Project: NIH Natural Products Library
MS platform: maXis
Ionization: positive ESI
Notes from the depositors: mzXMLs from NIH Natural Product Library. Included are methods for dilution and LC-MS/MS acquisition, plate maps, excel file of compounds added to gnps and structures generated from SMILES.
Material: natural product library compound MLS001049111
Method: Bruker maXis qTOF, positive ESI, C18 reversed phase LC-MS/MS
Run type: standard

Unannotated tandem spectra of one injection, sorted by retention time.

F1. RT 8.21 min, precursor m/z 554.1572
-----
129.853 <15%>
151.116 <12%>
167.073 <15%>
179.118 <12%>
195.066 <14%>
197.134 <17%>
205.080 <15%>
225.123 <38%>
226.120 <14%>
228.128 <12%>
244.130 <12%>
245.151 <13%>
255.243 <14%>
273.308 <15%>
290.065 <15%>
299.351 <13%>
303.768 <13%>
304.275 <13%>
313.171 <20%>
355.256 <19%>
374.234 <23%>
467.383 <13%>
486.356 <100%>
487.362 <52%>
489.380 <14%>
512.296 <17%>
550.623 <14%>
551.643 <18%>
-----

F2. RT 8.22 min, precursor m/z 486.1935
-----
146.987 <2%>
182.880 <2%>
192.076 <2%>
203.132 <2%>
219.977 <3%>
222.888 <3%>
244.094 <8%>
246.095 <2%>
246.911 <3%>
262.104 <28%>
263.105 <6%>
315.277 <3%>
316.338 <3%>
328.900 <2%>
346.224 <2%>
346.657 <2%>
373.209 <2%>
374.071 <3%>
374.163 <3%>
374.230 <100%>
374.779 <3%>
374.983 <3%>
375.234 <18%>
376.242 <6%>
389.136 <2%>
410.367 <3%>
442.268 <2%>
459.352 <2%>
-----

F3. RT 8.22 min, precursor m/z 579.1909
-----
99.079 <18%>
184.888 <16%>
208.052 <19%>
240.977 <20%>
242.952 <30%>
309.112 <18%>
338.901 <24%>
347.191 <17%>
351.431 <17%>
391.182 <25%>
393.198 <17%>
458.776 <19%>
465.245 <29%>
466.247 <32%>
467.262 <36%>
468.270 <18%>
509.277 <17%>
519.401 <17%>
524.398 <18%>
534.155 <21%>
535.343 <19%>
544.300 <23%>
558.032 <24%>
576.382 <59%>
576.443 <17%>
576.883 <19%>
577.365 <100%>
577.440 <27%>
-----

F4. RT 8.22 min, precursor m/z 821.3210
-----
131.092 <59%>
158.966 <66%>
179.104 <59%>
191.076 <79%>
200.249 <54%>
216.919 <65%>
236.145 <71%>
245.076 <60%>
265.959 <62%>
305.147 <62%>
357.157 <72%>
361.240 <59%>
371.153 <59%>
374.217 <57%>
388.245 <59%>
410.279 <62%>
473.692 <65%>
486.276 <69%>
576.366 <96%>
577.413 <78%>
632.004 <56%>
689.469 <69%>
707.415 <71%>
711.407 <66%>
765.593 <66%>
772.708 <62%>
786.512 <60%>
819.601 <100%>
-----

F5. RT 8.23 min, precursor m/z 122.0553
-----
95.073 <38%>
106.064 <100%>
107.071 <42%>
107.882 <9%>
-----

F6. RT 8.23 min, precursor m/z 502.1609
-----
124.114 <29%>
151.990 <30%>
162.907 <39%>
184.888 <100%>
197.983 <38%>
241.020 <41%>
242.934 <35%>
252.873 <31%>
282.943 <46%>
313.266 <37%>
319.297 <38%>
332.192 <31%>
346.790 <51%>
355.281 <57%>
356.231 <41%>
379.216 <41%>
389.238 <35%>
432.043 <46%>
435.218 <31%>
437.230 <34%>
438.233 <31%>
445.442 <37%>
471.801 <39%>
474.243 <42%>
498.438 <41%>
499.283 <37%>
499.344 <69%>
500.361 <56%>
-----

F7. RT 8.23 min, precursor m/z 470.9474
-----
99.104 <21%>
116.055 <59%>
123.120 <23%>
126.128 <20%>
146.002 <15%>
152.191 <15%>
172.116 <100%>
173.122 <21%>
174.117 <40%>
192.076 <20%>
200.990 <16%>
206.081 <19%>
209.078 <19%>
234.057 <24%>
258.855 <15%>
286.040 <16%>
295.014 <17%>
295.082 <17%>
300.116 <17%>
307.191 <25%>
308.378 <14%>
321.138 <33%>
325.085 <16%>
385.325 <20%>
425.322 <14%>
431.262 <15%>
467.802 <15%>
468.254 <21%>
-----

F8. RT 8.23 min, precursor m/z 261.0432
-----
147.004 <83%>
148.824 <65%>
161.091 <96%>
167.120 <54%>
206.096 <91%>
210.927 <100%>
212.108 <72%>
219.104 <98%>
222.104 <72%>
232.100 <89%>
233.105 <24%>
245.119 <63%>
246.113 <87%>
-----

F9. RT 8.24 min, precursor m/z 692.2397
-----
164.075 <34%>
182.081 <52%>
200.092 <40%>
210.074 <29%>
226.947 <32%>
228.087 <23%>
238.138 <24%>
256.148 <74%>
284.145 <69%>
302.160 <32%>
307.117 <20%>
311.070 <21%>
311.292 <24%>
368.276 <25%>
390.264 <30%>
408.198 <59%>
423.234 <24%>
450.279 <41%>
452.344 <26%>
468.212 <25%>
498.342 <24%>
520.321 <41%>
610.468 <34%>
632.445 <100%>
632.569 <26%>
633.449 <45%>
653.312 <50%>
655.317 <22%>
-----

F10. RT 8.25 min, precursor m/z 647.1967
-----
128.039 <26%>
159.119 <26%>
169.190 <27%>
184.888 <48%>
186.213 <27%>
189.128 <37%>
198.130 <26%>
211.065 <27%>
235.132 <88%>
236.137 <54%>
252.123 <30%>
263.126 <86%>
281.135 <100%>
288.121 <33%>
291.112 <31%>
347.169 <30%>
352.124 <30%>
413.262 <44%>
442.282 <36%>
445.314 <27%>
492.345 <27%>
505.061 <27%>
538.321 <40%>
587.391 <86%>
588.383 <27%>
644.390 <27%>
644.455 <27%>
645.488 <42%>
-----

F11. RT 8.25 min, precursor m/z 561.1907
-----
161.098 <42%>
165.121 <53%>
173.079 <48%>
181.131 <43%>
188.938 <43%>
198.055 <50%>
209.116 <47%>
237.063 <46%>
237.108 <90%>
238.115 <63%>
239.104 <50%>
281.304 <50%>
282.269 <43%>
289.182 <48%>
317.127 <41%>
367.222 <44%>
379.223 <42%>
387.730 <43%>
395.129 <41%>
428.042 <56%>
446.280 <41%>
449.242 <100%>
449.469 <47%>
450.254 <44%>
511.338 <41%>
554.612 <52%>
557.442 <45%>
559.422 <82%>
-----

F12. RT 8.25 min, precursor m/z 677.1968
-----
145.066 <25%>
145.099 <35%>
163.115 <24%>
179.111 <25%>
187.078 <51%>
205.088 <37%>
207.101 <90%>
217.081 <38%>
233.077 <37%>
235.096 <36%>
237.078 <36%>
239.090 <33%>
243.134 <22%>
249.108 <22%>
261.077 <25%>
279.084 <56%>
313.166 <29%>
455.179 <24%>
462.289 <30%>
505.277 <29%>
561.339 <29%>
562.329 <25%>
565.290 <29%>
567.335 <25%>
617.394 <100%>
621.353 <37%>
674.467 <38%>
675.467 <52%>
-----

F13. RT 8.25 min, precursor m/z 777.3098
-----
129.984 <83%>
158.964 <90%>
176.040 <57%>
184.070 <58%>
193.084 <49%>
203.114 <46%>
208.100 <51%>
216.914 <66%>
221.087 <59%>
223.059 <46%>
235.129 <46%>
296.132 <56%>
313.233 <55%>
321.198 <67%>
359.667 <51%>
371.145 <56%>
407.235 <56%>
411.136 <51%>
412.229 <49%>
413.262 <77%>
608.395 <47%>
612.816 <52%>
697.501 <56%>
707.492 <62%>
718.483 <58%>
769.886 <51%>
773.501 <78%>
775.523 <100%>
-----

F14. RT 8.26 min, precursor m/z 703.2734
-----
108.011 <27%>
111.082 <35%>
153.049 <31%>
158.960 <28%>
167.053 <26%>
169.047 <41%>
215.080 <32%>
226.951 <80%>
247.104 <29%>
332.180 <32%>
363.099 <32%>
364.447 <29%>
371.652 <27%>
401.292 <26%>
433.263 <29%>
479.253 <76%>
480.258 <31%>
546.359 <31%>
569.363 <31%>
589.392 <27%>
591.295 <26%>
591.375 <100%>
592.404 <27%>
603.388 <26%>
641.504 <48%>
699.475 <36%>
700.524 <31%>
701.509 <44%>
-----

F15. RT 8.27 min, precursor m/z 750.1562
-----
147.116 <2%>
387.203 <2%>
487.178 <3%>
489.181 <3%>
521.220 <2%>
523.212 <2%>
631.424 <5%>
653.314 <3%>
654.310 <3%>
655.316 <3%>
693.345 <21%>
694.349 <8%>
695.347 <9%>
696.351 <4%>
709.378 <100%>
710.379 <50%>
711.377 <55%>
712.380 <18%>
713.380 <3%>
-----

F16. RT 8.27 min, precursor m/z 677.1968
-----
159.083 <33%>
171.076 <32%>
179.066 <33%>
187.072 <42%>
189.090 <76%>
191.068 <29%>
195.097 <41%>
205.083 <39%>
207.100 <54%>
217.082 <49%>
219.075 <36%>
221.082 <35%>
233.077 <40%>
235.091 <40%>
251.090 <26%>
261.078 <42%>
269.094 <27%>
279.085 <66%>
313.162 <28%>
477.312 <26%>
505.275 <100%>
562.337 <45%>
565.290 <52%>
607.373 <28%>
617.400 <74%>
618.403 <57%>
674.454 <42%>
675.450 <36%>
-----

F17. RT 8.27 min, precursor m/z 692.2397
-----
135.010 <18%>
182.080 <31%>
193.045 <19%>
200.088 <43%>
211.060 <25%>
223.092 <20%>
228.088 <18%>
284.156 <36%>
285.151 <19%>
309.277 <17%>
312.213 <23%>
368.281 <25%>
419.244 <21%>
450.284 <27%>
498.337 <27%>
520.325 <36%>
521.324 <22%>
576.380 <17%>
580.341 <29%>
610.461 <58%>
632.445 <100%>
633.446 <38%>
634.458 <21%>
653.321 <24%>
655.319 <25%>
683.208 <18%>
689.502 <27%>
690.516 <29%>
-----

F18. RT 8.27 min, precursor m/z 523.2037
-----
108.084 <73%>
161.027 <73%>
183.011 <58%>
203.063 <82%>
216.913 <62%>
228.791 <60%>
234.053 <84%>
244.057 <71%>
246.101 <60%>
253.883 <62%>
283.245 <85%>
320.869 <62%>
358.200 <65%>
369.188 <100%>
369.219 <71%>
371.170 <60%>
371.321 <71%>
389.169 <62%>
403.128 <62%>
441.127 <62%>
447.277 <67%>
451.251 <82%>
481.274 <91%>
481.353 <58%>
520.356 <75%>
520.474 <64%>
521.337 <80%>
521.391 <69%>
-----

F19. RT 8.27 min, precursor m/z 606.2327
-----
151.989 <14%>
161.093 <21%>
162.088 <18%>
172.111 <16%>
173.125 <20%>
189.126 <36%>
190.122 <34%>
207.137 <20%>
216.137 <22%>
217.122 <47%>
235.130 <23%>
258.146 <53%>
259.151 <27%>
276.158 <100%>
277.159 <35%>
322.160 <79%>
323.170 <18%>
336.176 <54%>
364.171 <25%>
364.230 <21%>
365.222 <15%>
382.184 <22%>
434.284 <39%>
435.294 <25%>
448.306 <16%>
494.314 <28%>
537.392 <15%>
603.409 <14%>
-----

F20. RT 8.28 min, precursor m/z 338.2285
-----
97.062 <46%>
98.090 <41%>
100.076 <51%>
107.084 <100%>
109.100 <50%>
111.082 <53%>
111.120 <43%>
113.088 <37%>
114.093 <37%>
119.081 <41%>
121.107 <50%>
122.108 <41%>
125.101 <47%>
135.113 <44%>
137.129 <38%>
139.110 <38%>
149.136 <37%>
163.140 <39%>
170.162 <38%>
195.177 <75%>
196.207 <41%>
207.210 <39%>
223.217 <63%>
225.223 <49%>
226.218 <45%>
236.241 <38%>
254.289 <65%>
296.327 <41%>
-----

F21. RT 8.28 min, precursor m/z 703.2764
-----
158.964 <62%>
175.125 <46%>
223.062 <45%>
226.947 <91%>
228.951 <52%>
259.104 <45%>
265.953 <45%>
267.959 <46%>
352.131 <42%>
357.158 <48%>
362.925 <48%>
435.199 <44%>
461.258 <42%>
470.507 <58%>
479.255 <62%>
509.301 <43%>
528.596 <44%>
547.338 <44%>
591.381 <100%>
592.400 <60%>
595.343 <68%>
618.396 <56%>
620.403 <76%>
670.332 <59%>
672.936 <44%>
698.978 <48%>
700.515 <43%>
701.503 <57%>
-----

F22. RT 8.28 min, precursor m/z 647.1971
-----
119.999 <52%>
133.099 <57%>
166.087 <54%>
177.124 <63%>
198.116 <60%>
218.923 <61%>
229.954 <53%>
235.130 <79%>
245.118 <54%>
263.132 <100%>
307.947 <53%>
313.155 <56%>
320.862 <52%>
347.177 <83%>
373.299 <52%>
394.203 <52%>
426.219 <74%>
432.318 <55%>
475.256 <55%>
503.300 <62%>
561.409 <79%>
582.880 <53%>
587.355 <52%>
590.453 <64%>
644.400 <62%>
645.443 <85%>
645.455 <66%>
645.485 <86%>
-----

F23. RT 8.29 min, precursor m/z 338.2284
-----
95.084 <65%>
97.064 <79%>
97.099 <38%>
100.078 <71%>
107.085 <55%>
110.091 <41%>
111.080 <100%>
111.118 <44%>
114.072 <42%>
114.090 <75%>
121.102 <61%>
135.117 <95%>
139.113 <71%>
139.141 <43%>
142.115 <46%>
150.131 <41%>
156.138 <39%>
167.141 <61%>
170.189 <41%>
177.162 <41%>
179.184 <42%>
181.163 <44%>
191.184 <46%>
294.118 <42%>
294.323 <39%>
296.334 <58%>
303.302 <58%>
320.341 <44%>
-----

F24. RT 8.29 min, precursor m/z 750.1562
-----
387.201 <3%>
447.151 <2%>
487.185 <2%>
521.217 <3%>
653.324 <4%>
655.316 <3%>
693.347 <17%>
694.346 <6%>
695.347 <8%>
696.347 <3%>
709.380 <100%>
710.382 <50%>
711.380 <47%>
712.382 <22%>
713.387 <2%>
747.507 <4%>
-----

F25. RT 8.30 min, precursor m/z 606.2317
-----
98.981 <34%>
150.114 <34%>
189.126 <28%>
190.120 <54%>
197.039 <26%>
217.119 <74%>
235.132 <38%>
236.136 <51%>
240.964 <33%>
258.148 <100%>
259.151 <47%>
276.160 <80%>
280.117 <34%>
281.092 <33%>
294.168 <27%>
322.162 <69%>
336.178 <97%>
337.171 <30%>
364.173 <32%>
364.242 <86%>
382.183 <32%>
392.230 <37%>
434.288 <48%>
494.308 <92%>
495.305 <26%>
495.317 <53%>
603.466 <27%>
604.408 <29%>
-----

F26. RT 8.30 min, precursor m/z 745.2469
-----
159.083 <9%>
231.145 <6%>
233.080 <11%>
251.096 <9%>
267.173 <6%>
277.154 <9%>
279.155 <6%>
295.164 <11%>
300.167 <6%>
333.063 <6%>
379.222 <16%>
439.243 <9%>
487.164 <8%>
491.344 <8%>
515.318 <6%>
551.358 <8%>
551.389 <7%>
573.368 <9%>
626.484 <6%>
633.373 <8%>
663.491 <10%>
665.509 <7%>
685.471 <38%>
686.479 <20%>
688.485 <7%>
693.350 <18%>
709.378 <100%>
743.502 <6%>
-----

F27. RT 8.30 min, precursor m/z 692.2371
-----
136.078 <8%>
153.091 <8%>
176.083 <8%>
184.985 <8%>
212.093 <8%>
223.096 <8%>
256.169 <9%>
272.143 <7%>
325.123 <7%>
355.179 <7%>
360.320 <10%>
368.281 <11%>
385.183 <8%>
468.206 <8%>
520.328 <7%>
580.360 <12%>
598.276 <7%>
631.415 <9%>
632.448 <11%>
633.433 <9%>
634.462 <7%>
637.283 <11%>
638.278 <9%>
653.314 <48%>
654.309 <12%>
655.304 <11%>
689.515 <100%>
690.519 <98%>
-----

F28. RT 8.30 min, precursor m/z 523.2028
-----
108.109 <88%>
122.095 <62%>
130.156 <74%>
156.143 <60%>
170.118 <82%>
184.887 <74%>
188.081 <76%>
221.037 <68%>
227.058 <74%>
235.041 <86%>
252.885 <88%>
269.307 <78%>
298.339 <64%>
371.165 <58%>
374.189 <72%>
383.096 <84%>
388.397 <58%>
414.307 <76%>
430.141 <84%>
436.202 <100%>
437.229 <60%>
461.315 <58%>
485.218 <90%>
511.379 <74%>
520.352 <88%>
520.475 <68%>
521.308 <62%>
521.429 <78%>
-----

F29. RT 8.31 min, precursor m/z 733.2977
-----
120.989 <61%>
135.003 <68%>
136.008 <52%>
139.108 <53%>
165.099 <55%>
175.951 <60%>
184.890 <51%>
185.914 <74%>
213.184 <58%>
224.871 <57%>
226.072 <55%>
226.958 <69%>
231.094 <55%>
288.906 <65%>
329.253 <55%>
344.174 <57%>
353.209 <53%>
363.213 <100%>
388.246 <58%>
397.229 <56%>
475.278 <73%>
490.312 <55%>
526.285 <52%>
545.046 <68%>
621.430 <60%>
627.722 <58%>
674.473 <52%>
731.446 <56%>
-----

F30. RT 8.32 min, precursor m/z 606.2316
-----
109.063 <18%>
148.112 <17%>
149.092 <30%>
189.128 <29%>
190.122 <61%>
192.869 <18%>
212.148 <16%>
217.121 <47%>
234.151 <28%>
235.137 <54%>
258.148 <100%>
259.154 <27%>
276.159 <88%>
277.164 <28%>
277.347 <17%>
322.163 <43%>
323.166 <19%>
336.177 <27%>
337.186 <31%>
357.871 <17%>
364.191 <18%>
364.249 <28%>
369.202 <18%>
382.183 <29%>
392.243 <28%>
434.293 <42%>
435.292 <26%>
494.312 <36%>
-----

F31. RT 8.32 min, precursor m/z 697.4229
-----
122.095 <8%>
163.151 <9%>
173.093 <11%>
188.106 <9%>
191.925 <8%>
219.989 <9%>
244.136 <8%>
251.079 <8%>
255.106 <9%>
309.158 <9%>
311.294 <15%>
312.298 <9%>
355.079 <8%>
360.324 <100%>
361.325 <33%>
369.217 <8%>
415.237 <8%>
417.344 <9%>
433.130 <11%>
434.139 <8%>
469.259 <8%>
540.093 <8%>
637.279 <20%>
653.325 <30%>
654.324 <19%>
655.315 <44%>
665.449 <13%>
694.493 <11%>
-----

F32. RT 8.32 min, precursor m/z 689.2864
-----
173.078 <25%>
179.115 <26%>
181.084 <27%>
184.139 <25%>
190.159 <24%>
210.077 <35%>
223.103 <26%>
223.191 <41%>
224.090 <24%>
273.719 <25%>
302.825 <25%>
420.273 <27%>
445.677 <32%>
472.282 <24%>
477.334 <24%>
486.342 <25%>
520.320 <31%>
556.285 <28%>
567.433 <25%>
599.676 <27%>
620.445 <24%>
637.270 <26%>
644.990 <27%>
653.321 <100%>
686.444 <82%>
687.437 <34%>
687.495 <44%>
687.567 <34%>
-----

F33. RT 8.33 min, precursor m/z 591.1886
-----
111.133 <20%>
121.070 <20%>
147.041 <44%>
165.058 <77%>
167.067 <25%>
175.037 <34%>
183.061 <21%>
183.087 <21%>
193.052 <100%>
194.057 <36%>
211.061 <85%>
239.136 <20%>
262.119 <30%>
267.126 <33%>
282.297 <20%>
285.129 <40%>
419.245 <27%>
479.261 <76%>
480.266 <29%>
481.277 <32%>
531.364 <83%>
532.360 <39%>
540.346 <21%>
545.350 <20%>
545.652 <20%>
546.899 <21%>
588.403 <21%>
589.424 <63%>
-----

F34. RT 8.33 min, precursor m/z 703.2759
-----
135.119 <36%>
142.969 <36%>
158.958 <35%>
159.971 <36%>
165.086 <40%>
167.069 <43%>
184.892 <44%>
202.124 <42%>
218.215 <46%>
223.060 <36%>
226.951 <100%>
227.962 <40%>
266.994 <43%>
346.787 <41%>
365.182 <35%>
387.238 <36%>
450.358 <37%>
479.261 <77%>
536.384 <35%>
555.421 <37%>
578.423 <35%>
591.382 <57%>
592.392 <60%>
621.397 <35%>
661.461 <35%>
701.436 <36%>
701.480 <37%>
701.514 <42%>
-----

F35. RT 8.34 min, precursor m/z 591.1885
-----
121.063 <16%>
137.057 <18%>
147.045 <20%>
149.061 <28%>
151.041 <11%>
165.055 <42%>
167.073 <22%>
175.041 <22%>
193.048 <60%>
193.923 <13%>
211.061 <33%>
213.113 <12%>
229.065 <33%>
262.114 <18%>
268.137 <15%>
269.135 <19%>
285.139 <12%>
367.136 <18%>
405.195 <13%>
419.235 <15%>
479.260 <100%>
480.252 <23%>
481.278 <22%>
531.361 <19%>
532.374 <31%>
535.326 <24%>
589.391 <24%>
589.432 <21%>
-----

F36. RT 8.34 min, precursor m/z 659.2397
-----
139.121 <25%>
204.786 <18%>
223.145 <72%>
224.145 <19%>
225.154 <16%>
241.147 <17%>
252.133 <25%>
269.149 <83%>
333.136 <16%>
335.193 <17%>
335.273 <33%>
347.198 <16%>
353.205 <63%>
354.211 <42%>
375.183 <19%>
381.278 <35%>
382.280 <23%>
443.317 <26%>
465.341 <37%>
466.339 <16%>
479.275 <22%>
487.321 <29%>
577.451 <64%>
591.382 <19%>
599.440 <100%>
600.436 <67%>
601.456 <33%>
657.432 <16%>
-----

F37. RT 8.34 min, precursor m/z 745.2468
-----
233.117 <11%>
249.157 <14%>
250.159 <17%>
251.093 <11%>
251.129 <11%>
260.125 <8%>
277.155 <12%>
281.872 <7%>
295.165 <14%>
331.140 <7%>
332.218 <7%>
379.221 <25%>
471.291 <8%>
491.348 <19%>
513.320 <9%>
521.228 <10%>
551.364 <10%>
552.383 <7%>
572.395 <11%>
626.445 <7%>
663.510 <13%>
679.444 <9%>
685.480 <20%>
686.480 <10%>
686.540 <10%>
687.503 <10%>
693.346 <24%>
709.383 <100%>
-----

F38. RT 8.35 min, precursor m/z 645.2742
-----
121.016 <100%>
123.091 <55%>
137.004 <47%>
152.993 <52%>
159.049 <63%>
203.092 <47%>
207.131 <69%>
235.052 <77%>
335.170 <47%>
335.203 <48%>
371.162 <53%>
421.791 <53%>
425.684 <58%>
428.237 <47%>
433.252 <47%>
446.926 <48%>
450.290 <51%>
462.976 <51%>
471.100 <51%>
528.384 <78%>
529.593 <51%>
563.173 <54%>
584.263 <58%>
584.394 <63%>
634.113 <48%>
642.448 <55%>
642.914 <54%>
643.414 <69%>
-----

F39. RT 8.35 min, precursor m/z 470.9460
-----
116.053 <81%>
116.844 <7%>
117.098 <6%>
123.094 <20%>
128.137 <17%>
130.066 <11%>
147.064 <19%>
147.115 <17%>
172.115 <100%>
172.186 <4%>
173.129 <22%>
174.116 <11%>
177.969 <17%>
184.885 <8%>
203.081 <7%>
209.081 <12%>
227.118 <5%>
239.256 <18%>
268.024 <15%>
270.023 <13%>
281.732 <14%>
285.224 <11%>
286.038 <12%>
322.024 <17%>
391.074 <9%>
428.307 <3%>
469.396 <42%>
-----

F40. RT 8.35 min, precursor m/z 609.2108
-----
133.098 <59%>
158.963 <50%>
159.116 <59%>
172.113 <55%>
188.152 <53%>
189.123 <47%>
198.995 <57%>
217.115 <48%>
230.158 <49%>
255.240 <53%>
258.150 <79%>
318.164 <56%>
320.262 <46%>
322.164 <55%>
323.178 <46%>
365.186 <63%>
408.113 <66%>
434.289 <100%>
436.311 <56%>
440.265 <52%>
481.015 <47%>
497.270 <50%>
577.590 <49%>
591.070 <47%>
606.397 <71%>
607.439 <81%>
607.471 <52%>
607.529 <49%>
-----

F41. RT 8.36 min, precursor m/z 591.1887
-----
123.081 <24%>
139.075 <34%>
147.044 <14%>
149.061 <17%>
165.058 <17%>
175.042 <12%>
185.082 <13%>
193.047 <12%>
195.065 <21%>
211.059 <30%>
213.075 <48%>
229.074 <16%>
267.124 <13%>
285.137 <14%>
367.134 <17%>
391.944 <10%>
405.189 <15%>
419.239 <12%>
424.205 <11%>
462.261 <14%>
479.262 <100%>
480.264 <23%>
481.274 <34%>
482.276 <11%>
516.986 <11%>
531.358 <12%>
535.318 <16%>
589.410 <16%>
-----

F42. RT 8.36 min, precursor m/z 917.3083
-----
149.061 <15%>
159.080 <7%>
163.111 <35%>
219.098 <6%>
219.174 <26%>
249.107 <8%>
305.173 <8%>
323.189 <6%>
365.197 <10%>
415.173 <100%>
416.177 <44%>
417.180 <6%>
471.238 <75%>
472.238 <23%>
473.237 <7%>
527.298 <66%>
528.302 <24%>
563.225 <16%>
564.230 <7%>
581.231 <16%>
582.235 <6%>
584.364 <8%>
619.283 <14%>
637.292 <8%>
639.425 <8%>
675.357 <12%>
731.414 <20%>
732.417 <8%>
-----

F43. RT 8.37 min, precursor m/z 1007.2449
-----
219.170 <4%>
278.175 <3%>
299.125 <4%>
301.175 <3%>
323.167 <4%>
325.167 <3%>
333.129 <3%>
365.193 <5%>
388.119 <3%>
528.892 <4%>
592.382 <3%>
631.409 <6%>
639.416 <6%>
640.423 <3%>
662.405 <3%>
720.385 <3%>
851.499 <3%>
937.428 <3%>
937.626 <4%>
939.306 <3%>
939.594 <100%>
939.718 <5%>
940.595 <70%>
941.610 <15%>
942.605 <9%>
942.669 <4%>
943.593 <3%>
949.625 <4%>
-----

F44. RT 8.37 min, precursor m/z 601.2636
-----
105.037 <55%>
143.016 <39%>
160.087 <55%>
164.080 <37%>
232.131 <38%>
283.271 <51%>
295.301 <47%>
297.250 <37%>
298.738 <42%>
304.233 <46%>
322.148 <46%>
349.244 <51%>
365.238 <48%>
366.244 <42%>
412.240 <38%>
419.363 <37%>
420.884 <43%>
421.257 <68%>
540.059 <40%>
540.355 <45%>
540.392 <41%>
552.746 <38%>
574.208 <39%>
598.378 <54%>
598.909 <86%>
599.394 <39%>
599.450 <100%>
601.265 <51%>
-----

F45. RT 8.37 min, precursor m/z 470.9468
-----
116.053 <52%>
118.074 <12%>
130.166 <15%>
135.976 <15%>
140.139 <10%>
147.084 <10%>
154.892 <10%>
172.116 <100%>
173.116 <33%>
174.113 <11%>
174.889 <13%>
190.068 <16%>
209.072 <11%>
252.045 <10%>
279.948 <12%>
286.004 <11%>
286.031 <10%>
288.034 <12%>
301.987 <10%>
311.314 <11%>
335.093 <12%>
379.176 <10%>
399.740 <10%>
452.217 <10%>
468.362 <13%>
468.680 <10%>
468.905 <14%>
469.387 <40%>
-----

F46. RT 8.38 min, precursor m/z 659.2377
-----
97.103 <36%>
105.068 <45%>
139.120 <36%>
144.075 <43%>
157.099 <39%>
162.050 <40%>
173.080 <54%>
176.106 <66%>
179.155 <37%>
208.101 <53%>
217.087 <42%>
223.145 <64%>
241.149 <42%>
269.146 <61%>
381.257 <49%>
382.276 <37%>
398.285 <37%>
408.137 <40%>
417.266 <57%>
443.314 <58%>
465.333 <100%>
548.347 <39%>
549.345 <37%>
591.382 <93%>
593.396 <79%>
594.443 <43%>
600.439 <50%>
656.422 <48%>
-----

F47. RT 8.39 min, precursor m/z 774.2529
-----
179.073 <21%>
203.110 <23%>
213.096 <22%>
231.099 <28%>
242.152 <19%>
249.114 <25%>
259.094 <23%>
260.161 <48%>
271.149 <23%>
277.101 <33%>
288.156 <63%>
289.163 <20%>
295.116 <53%>
306.167 <26%>
316.152 <20%>
334.162 <54%>
351.177 <28%>
375.175 <20%>
433.193 <21%>
490.247 <19%>
519.291 <25%>
602.370 <40%>
654.479 <30%>
713.478 <25%>
714.492 <56%>
715.490 <23%>
717.450 <40%>
772.498 <100%>
-----

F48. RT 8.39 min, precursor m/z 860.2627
-----
107.047 <39%>
149.065 <40%>
163.109 <39%>
270.181 <45%>
286.177 <47%>
296.166 <49%>
303.119 <46%>
314.178 <94%>
315.181 <38%>
319.171 <43%>
322.135 <43%>
330.176 <47%>
332.186 <72%>
360.166 <50%>
378.180 <40%>
416.180 <61%>
471.239 <100%>
501.294 <46%>
527.301 <75%>
628.366 <43%>
629.381 <40%>
675.334 <39%>
740.508 <49%>
798.508 <76%>
799.516 <57%>
800.527 <70%>
801.538 <48%>
858.526 <71%>
-----

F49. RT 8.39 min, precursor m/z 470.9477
-----
115.078 <6%>
116.053 <34%>
120.932 <8%>
129.982 <6%>
136.166 <12%>
151.975 <8%>
171.914 <9%>
172.060 <9%>
172.115 <100%>
172.857 <5%>
173.119 <21%>
174.113 <9%>
188.113 <11%>
189.018 <7%>
208.084 <9%>
210.069 <7%>
249.957 <8%>
255.026 <9%>
268.012 <5%>
284.018 <9%>
286.038 <6%>
318.785 <7%>
343.348 <9%>
424.316 <6%>
432.427 <9%>
457.140 <7%>
467.478 <6%>
469.389 <40%>
-----

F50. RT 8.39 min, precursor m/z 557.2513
-----
115.022 <59%>
147.062 <56%>
184.888 <66%>
197.965 <65%>
201.114 <60%>
204.120 <57%>
214.089 <75%>
218.927 <66%>
220.156 <56%>
226.947 <56%>
233.138 <62%>
242.924 <62%>
252.866 <65%>
311.306 <56%>
350.718 <56%>
391.277 <56%>
414.704 <56%>
423.517 <65%>
445.306 <56%>
473.349 <74%>
486.161 <56%>
501.370 <75%>
513.227 <68%>
554.371 <68%>
554.838 <57%>
555.054 <66%>
555.369 <100%>
555.451 <63%>
-----

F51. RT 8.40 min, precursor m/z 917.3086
-----
107.968 <44%>
149.057 <59%>
159.089 <38%>
205.113 <34%>
217.108 <69%>
249.111 <37%>
259.094 <34%>
259.169 <47%>
275.166 <35%>
289.103 <40%>
351.110 <48%>
415.168 <100%>
445.273 <36%>
446.942 <35%>
471.244 <71%>
472.960 <39%>
489.183 <35%>
511.087 <38%>
527.294 <98%>
528.299 <44%>
563.290 <35%>
591.388 <44%>
593.355 <35%>
617.294 <34%>
675.357 <54%>
857.650 <48%>
914.590 <54%>
915.618 <38%>
-----
